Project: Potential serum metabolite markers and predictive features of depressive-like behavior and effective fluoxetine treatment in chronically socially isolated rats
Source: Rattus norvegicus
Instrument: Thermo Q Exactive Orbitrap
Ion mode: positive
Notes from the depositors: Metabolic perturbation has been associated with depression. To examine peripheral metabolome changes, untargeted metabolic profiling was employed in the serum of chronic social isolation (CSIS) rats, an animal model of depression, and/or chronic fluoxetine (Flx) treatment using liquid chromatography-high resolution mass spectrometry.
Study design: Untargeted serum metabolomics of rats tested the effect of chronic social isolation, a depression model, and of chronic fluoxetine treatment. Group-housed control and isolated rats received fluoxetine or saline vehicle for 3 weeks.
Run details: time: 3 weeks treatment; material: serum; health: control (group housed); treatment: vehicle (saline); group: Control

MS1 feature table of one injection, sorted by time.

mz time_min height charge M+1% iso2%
283.2624 28.78 2.1e4 - - -
84.0806 28.84 7.9e5 - - -
130.5331 28.84 4.6e4 - - -
215.9793 28.84 3.5e4 - - -
105.0444 28.84 2.4e4 - - -
191.9617 28.84 2.3e4 - - -
205.0167 28.84 2.1e4 - - -
61.0398 28.89 1.5e6 - - -
60.0446 28.89 1.4e6 1 4 -
84.0572 28.89 9.2e5 1 6 -
118.0860 28.89 8.2e5 - - -
110.0198 28.89 4.3e5 - - -
102.0660 28.89 3.0e5 - - -
101.0708 28.89 2.0e5 - - -
213.9824 28.89 1.4e5 - - -
199.9748 28.89 3.2e4 - - -
230.9145 28.89 2.7e4 - - -
111.0200 28.89 2.6e4 - - -
85.0395 28.89 2.2e4 - - -
232.9115 28.89 2.0e4 - - -
112.0178 28.89 1.9e4 - - -
145.0492 28.95 6.5e4 - - -
174.9531 28.95 2.6e4 - - -
83.0628 29.01 6.6e5 - - -
89.5065 29.01 2.8e4 - - -
241.0011 29.01 2.1e4 - - -
390.3356 29.06 1.8e5 - - -
83.0679 29.06 1.2e5 - - -
371.3704 29.06 9.1e4 - - -
172.9560 29.06 8.8e4 - - -
83.0490 29.06 6.2e4 - - -
369.3534 29.06 4.3e4 - - -
127.0387 29.06 2.7e4 - - -
759.5689 29.06 2.3e4 - - -
223.1060 29.06 1.9e4 - - -
83.0710 29.12 6.2e4 - - -
89.0424 29.12 3.4e4 - - -
62.0431 29.12 2.5e4 - - -
83.1103 29.12 2.3e4 - - -
200.2368 29.18 2.2e4 - - -
282.2782 29.18 2.0e4 - - -
83.0107 29.24 2.0e4 - - -
74.0964 29.29 4.5e5 - - -
366.3357 29.29 2.9e5 - - -
368.3514 29.29 1.4e5 - - -
343.3392 29.29 1.3e5 - - -
83.0535 29.29 1.1e5 - - -
118.1224 29.29 7.7e4 - - -
391.3389 29.29 5.2e4 - - -
340.3201 29.29 3.1e4 - - -
782.5653 29.29 2.1e4 - - -
82.0480 29.35 2.2e5 - - -
83.0684 29.35 1.2e5 - - -
83.0803 29.35 7.2e4 - - -
184.9327 29.35 2.9e4 - - -
83.0686 29.52 1.1e5 - - -
100.0790 29.52 3.0e4 - - -
60.0446 29.58 1.0e6 - - -
82.0480 29.58 2.8e5 - - -
124.0886 29.58 3.0e4 - - -
61.0399 29.63 9.6e5 - - -
83.0729 29.63 5.3e4 - - -
83.0769 29.63 2.8e4 - - -
225.9591 29.63 2.4e4 - - -
227.9559 29.63 2.0e4 - - -
64.0159 29.75 2.8e5 - - -
186.9297 29.75 2.0e4 - - -
118.0860 29.81 8.9e5 - - -
60.0446 29.81 7.0e5 - - -
106.0524 29.81 4.8e4 - - -
283.2624 29.81 1.9e4 - - -
88.0391 29.86 6.1e5 - - -
342.3357 29.86 5.2e5 - - -
90.0548 29.86 4.4e5 - - -
370.3669 29.86 2.8e5 - - -
367.3390 29.86 6.6e4 - - -
124.0885 29.86 3.0e4 - - -
108.0680 29.92 3.9e5 - - -
84.0572 29.98 4.8e5 - - -
133.0630 29.98 1.9e4 - - -
83.0685 30.15 7.3e4 - - -
64.0159 30.27 2.2e5 - - -
136.0213 30.27 2.5e4 - - -
116.0704 30.33 6.2e5 - - -
108.0681 30.33 3.8e5 - - -
83.0683 30.33 5.4e4 - - -
83.0799 30.33 3.8e4 - - -
118.0860 30.39 7.6e5 - - -
84.0572 30.39 4.7e5 - - -
98.0599 30.39 2.2e5 - - -
100.0720 30.39 3.5e4 - - -
60.0446 30.45 4.4e5 - - -
104.1068 30.50 6.2e5 - - -
72.0807 30.56 1.7e5 - - -
84.0573 30.68 3.5e5 - - -
83.0688 30.74 6.1e4 - - -
130.0863 30.80 3.8e5 - - -
67.0417 30.80 1.2e5 - - -
106.0523 30.80 3.8e4 - - -
83.0822 30.80 2.9e4 - - -
